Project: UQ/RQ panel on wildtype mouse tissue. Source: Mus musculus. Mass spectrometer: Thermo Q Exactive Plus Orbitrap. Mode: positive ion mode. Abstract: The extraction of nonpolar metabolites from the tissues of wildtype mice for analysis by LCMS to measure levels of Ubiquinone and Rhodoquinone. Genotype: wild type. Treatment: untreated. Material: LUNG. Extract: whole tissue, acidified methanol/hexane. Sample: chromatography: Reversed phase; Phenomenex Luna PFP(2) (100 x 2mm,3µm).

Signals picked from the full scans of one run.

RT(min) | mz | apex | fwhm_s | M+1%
4.34 | 828.703 | 8.8e4 | 3 | -
4.34 | 731.422 | 5.4e4 | 25 | -
4.34 | 655.493 | 5.2e4 | 8 | -
4.36 | 641.367 | 4.8e5 | 99 | -
4.36 | 776.234 | 3.3e5 | 2 | 74
4.36 | 679.451 | 2.3e5 | 2 | -
4.36 | 664.459 | 1.6e5 | 27 | 35
4.36 | 620.437 | 1.5e5 | 26 | -
4.36 | 777.590 | 1.4e5 | 8 | 83
4.36 | 696.472 | 8.5e4 | 4 | -
4.36 | 724.505 | 7.7e4 | 4 | -
4.36 | 621.432 | 6.2e4 | 14 | -
4.37 | 806.609 | 1.1e5 | 6 | 93
4.38 | 638.491 | 1.3e5 | 2 | 43
4.38 | 835.627 | 7.5e4 | 6 | 92
4.38 | 807.617 | 5.8e4 | 7 | -
4.39 | 666.497 | 5.2e4 | 4 | -
4.40 | 864.647 | 6.1e4 | 7 | 93
4.41 | 893.692 | 5.8e4 | 4 | 78
4.41 | 671.445 | 5.2e4 | 5 | -
4.43 | 622.470 | 5.5e4 | 4 | 35
4.48 | 850.254 | 1.8e5 | 2 | 75
4.48 | 602.522 | 9.4e4 | 5 | -
4.48 | 730.557 | 7.9e4 | 5 | 67
4.48 | 798.649 | 6.7e4 | 4 | -
4.48 | 698.518 | 6.2e4 | 2 | -
4.48 | 680.609 | 5.7e4 | 7 | 42
4.48 | 624.593 | 4.9e4 | 4 | 47
4.48 | 874.623 | 4.6e4 | 4 | 73
4.49 | 686.560 | 2.7e5 | 6 | -
4.49 | 830.637 | 2.7e5 | 6 | 58
4.49 | 888.636 | 2.6e5 | 3 | 60
4.49 | 744.561 | 1.5e5 | 4 | 54
4.49 | 672.545 | 1.4e5 | 6 | -
4.49 | 666.526 | 1.1e5 | 4 | -
4.49 | 669.423 | 8.3e4 | 145 | -
4.49 | 615.496 | 8.2e4 | 3 | -
4.49 | 803.603 | 7.1e4 | 6 | -
4.49 | 817.614 | 7.1e4 | 4 | -
4.49 | 649.458 | 6.6e4 | 3 | -
